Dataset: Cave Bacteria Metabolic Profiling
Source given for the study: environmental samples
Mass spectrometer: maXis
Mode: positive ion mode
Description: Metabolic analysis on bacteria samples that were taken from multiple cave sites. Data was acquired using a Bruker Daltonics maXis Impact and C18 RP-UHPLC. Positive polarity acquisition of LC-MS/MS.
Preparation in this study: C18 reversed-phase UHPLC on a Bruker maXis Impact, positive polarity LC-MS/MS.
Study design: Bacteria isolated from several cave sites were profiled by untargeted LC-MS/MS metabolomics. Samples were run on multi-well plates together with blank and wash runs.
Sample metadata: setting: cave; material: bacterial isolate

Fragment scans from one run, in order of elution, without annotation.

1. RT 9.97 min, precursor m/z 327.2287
m/z (Th) | 107.9646 | 115.9643 | 116.1014 | 117.8406 | 139.1115 | 158.1568 | 182.0661 | 186.8661 | 193.0990 | 212.2025 | 256.2662 | 270.2811 | 325.2103 | 327.2269
RA | 10 | 10 | 8 | 8 | 10 | 10 | 8 | 9 | 8 | 9 | 16 | 9 | 12 | 100

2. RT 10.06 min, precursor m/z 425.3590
m/z (Th) | 141.0926 | 146.9125 | 162.9878 | 165.0983 | 168.9000 | 186.9885 | 187.1454 | 245.0657 | 261.9672 | 266.1793 | 311.1429 | 381.2381 | 423.1998 | 425.3585
RA | 13 | 9 | 7 | 8 | 9 | 7 | 8 | 8 | 8 | 8 | 7 | 9 | 8 | 100

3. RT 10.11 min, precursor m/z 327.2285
m/z (Th) | 79.0559 | 90.9764 | 112.9765 | 135.1153 | 173.1398 | 185.0908 | 186.0792 | 197.1474 | 217.1537 | 233.9125 | 246.9020 | 283.2099 | 287.2619 | 327.2274
RA | 10 | 10 | 12 | 10 | 10 | 10 | 10 | 12 | 13 | 10 | 11 | 10 | 10 | 100

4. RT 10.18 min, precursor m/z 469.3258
m/z (Th) | 135.0020 | 141.1304 | 157.1111 | 162.9015 | 170.0360 | 175.0332 | 215.0992 | 231.0966 | 293.2387 | 329.1539 | 340.2134 | 393.3133 | 467.5391 | 469.3293
RA | 32 | 35 | 40 | 28 | 26 | 31 | 30 | 31 | 34 | 34 | 28 | 27 | 27 | 100

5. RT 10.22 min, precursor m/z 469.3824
m/z (Th) | 82.9448 | 125.0555 | 159.1131 | 184.8824 | 194.9957 | 225.8716 | 233.8910 | 279.0968 | 306.9008 | 311.1884 | 408.7975 | 413.2021 | 467.2915 | 469.3846
RA | 11 | 10 | 10 | 13 | 10 | 10 | 13 | 10 | 10 | 12 | 11 | 11 | 10 | 100

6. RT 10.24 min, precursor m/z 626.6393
m/z (Th) | 190.9056 | 289.9463 | 343.2138 | 393.9718 | 395.9630 | 477.9942 | 478.9913 | 542.0137 | 623.0325 | 623.3878 | 624.0349 | 624.3846 | 624.6429 | 625.0427
RA | 25 | 11 | 11 | 14 | 14 | 12 | 12 | 11 | 100 | 14 | 77 | 13 | 16 | 25

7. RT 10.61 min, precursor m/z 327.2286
m/z (Th) | 90.9764 | 101.0645 | 120.9859 | 124.0859 | 133.0965 | 148.0858 | 158.9654 | 161.0548 | 214.8779 | 215.8872 | 284.2880 | 312.3222 | 325.2199 | 327.2276
RA | 15 | 12 | 14 | 11 | 11 | 23 | 12 | 11 | 11 | 11 | 11 | 12 | 20 | 100

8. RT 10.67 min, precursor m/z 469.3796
m/z (Th) | 137.1283 | 167.0992 | 180.8694 | 189.0246 | 246.0795 | 255.0991 | 287.1754 | 364.2615 | 367.3371 | 409.2683 | 467.3556 | 467.5316 | 467.7905 | 469.3810
RA | 12 | 12 | 12 | 11 | 15 | 13 | 22 | 15 | 13 | 11 | 11 | 12 | 13 | 100

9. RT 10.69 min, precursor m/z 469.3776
m/z (Th) | 101.0705 | 107.9668 | 111.0829 | 128.0970 | 139.1140 | 147.1150 | 178.1104 | 181.9563 | 217.0804 | 343.2326 | 411.0636 | 421.2578 | 467.3928 | 469.3805
RA | 13 | 12 | 14 | 12 | 12 | 13 | 15 | 12 | 12 | 13 | 12 | 13 | 13 | 100

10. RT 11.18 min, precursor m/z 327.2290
m/z (Th) | 57.9700 | 90.9784 | 98.9635 | 115.9625 | 192.8781 | 215.8885 | 218.9445 | 221.9134 | 222.8814 | 235.8961 | 280.2575 | 284.2885 | 325.2136 | 327.2291
RA | 12 | 22 | 11 | 11 | 13 | 34 | 12 | 12 | 11 | 19 | 11 | 11 | 13 | 100

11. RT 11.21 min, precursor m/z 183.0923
m/z (Th) | 98.9618 | 99.9686 | 115.0522 | 116.9718 | 116.9940 | 117.9780 | 118.9703 | 126.9676 | 127.9723 | 141.0528 | 155.0847 | 156.0767 | 168.0706 | 183.0912
RA | 14 | 12 | 10 | 100 | 11 | 30 | 10 | 30 | 16 | 10 | 16 | 10 | 15 | 19

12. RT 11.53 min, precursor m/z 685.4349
m/z (Th) | 155.1069 | 186.8907 | 198.0219 | 210.9997 | 230.1156 | 273.9406 | 320.8740 | 343.2377 | 443.2040 | 517.1216 | 571.0942 | 642.8406 | 683.4378 | 685.4320
RA | 8 | 10 | 9 | 9 | 9 | 9 | 9 | 13 | 11 | 9 | 9 | 10 | 26 | 100

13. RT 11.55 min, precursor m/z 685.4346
m/z (Th) | 158.9674 | 178.0496 | 189.1396 | 251.1400 | 269.9941 | 308.1632 | 335.0204 | 335.9670 | 343.2187 | 349.2299 | 355.2174 | 390.1390 | 683.4362 | 685.4364
RA | 2 | 2 | 2 | 2 | 2 | 2 | 2 | 3 | 2 | 2 | 2 | 2 | 3 | 100

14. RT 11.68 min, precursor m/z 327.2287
m/z (Th) | 117.9575 | 194.8687 | 199.9010 | 204.8523 | 210.8886 | 215.8893 | 217.8837 | 222.8732 | 228.9008 | 233.9012 | 235.8902 | 238.8823 | 261.8958 | 327.2257
RA | 19 | 13 | 14 | 18 | 17 | 25 | 14 | 14 | 15 | 13 | 13 | 30 | 13 | 100

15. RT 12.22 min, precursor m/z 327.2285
m/z (Th) | 117.9570 | 118.9690 | 186.2220 | 193.8731 | 202.8960 | 210.8821 | 215.8846 | 228.8939 | 233.8987 | 235.8908 | 244.8819 | 245.8874 | 325.2081 | 327.2276
RA | 15 | 17 | 27 | 15 | 15 | 24 | 46 | 21 | 21 | 26 | 18 | 19 | 51 | 100

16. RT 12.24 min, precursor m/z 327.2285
m/z (Th) | 116.9663 | 204.8637 | 210.8866 | 215.8922 | 216.8878 | 220.8732 | 230.8624 | 235.8968 | 238.8823 | 243.8826 | 256.8866 | 261.8871 | 325.2142 | 327.2313
RA | 17 | 12 | 14 | 31 | 13 | 12 | 19 | 19 | 29 | 17 | 16 | 15 | 21 | 100

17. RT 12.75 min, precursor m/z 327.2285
m/z (Th) | 90.9760 | 115.9636 | 116.9742 | 158.9634 | 202.8721 | 215.8977 | 217.8839 | 220.8660 | 228.8984 | 230.8607 | 245.8804 | 263.8936 | 325.2131 | 327.2288
RA | 16 | 19 | 16 | 18 | 18 | 20 | 15 | 16 | 14 | 18 | 15 | 16 | 16 | 100

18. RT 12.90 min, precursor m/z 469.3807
m/z (Th) | 123.1228 | 151.0153 | 181.0141 | 204.9234 | 299.1613 | 333.0009 | 342.2192 | 344.1082 | 355.2638 | 367.3302 | 401.1386 | 467.2616 | 467.5034 | 469.3869
RA | 11 | 9 | 10 | 10 | 17 | 10 | 9 | 9 | 19 | 9 | 16 | 20 | 9 | 100

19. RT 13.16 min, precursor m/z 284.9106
m/z (Th) | 115.9639 | 117.9611 | 174.8616 | 192.8740 | 202.8654 | 210.8842 | 212.8901 | 215.8904 | 220.8677 | 221.8676 | 228.8955 | 233.8930 | 235.8889 | 238.8804
RA | 54 | 36 | 46 | 100 | 32 | 42 | 43 | 53 | 42 | 34 | 38 | 68 | 37 | 64

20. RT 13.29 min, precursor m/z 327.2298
m/z (Th) | 107.9670 | 115.9651 | 186.2196 | 210.8842 | 215.8863 | 228.8938 | 233.9007 | 235.8934 | 240.8717 | 251.9067 | 257.8908 | 261.8960 | 325.2111 | 327.2278
RA | 12 | 17 | 16 | 13 | 18 | 17 | 24 | 14 | 14 | 19 | 11 | 20 | 16 | 100

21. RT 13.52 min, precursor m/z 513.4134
m/z (Th) | 123.0610 | 214.0078 | 228.2293 | 256.2563 | 259.0098 | 283.2627 | 287.1679 | 325.2094 | 327.1252 | 328.2375 | 361.1690 | 367.7948 | 457.2280 | 513.4136
RA | 15 | 14 | 18 | 31 | 15 | 26 | 14 | 15 | 15 | 16 | 14 | 16 | 17 | 100

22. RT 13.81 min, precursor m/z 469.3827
m/z (Th) | 97.1094 | 129.0047 | 163.0031 | 167.0375 | 247.0207 | 267.1240 | 301.2063 | 315.1953 | 331.2143 | 376.2518 | 383.1035 | 466.5226 | 466.5305 | 469.3815
RA | 13 | 11 | 15 | 13 | 11 | 12 | 13 | 12 | 11 | 13 | 12 | 13 | 12 | 100
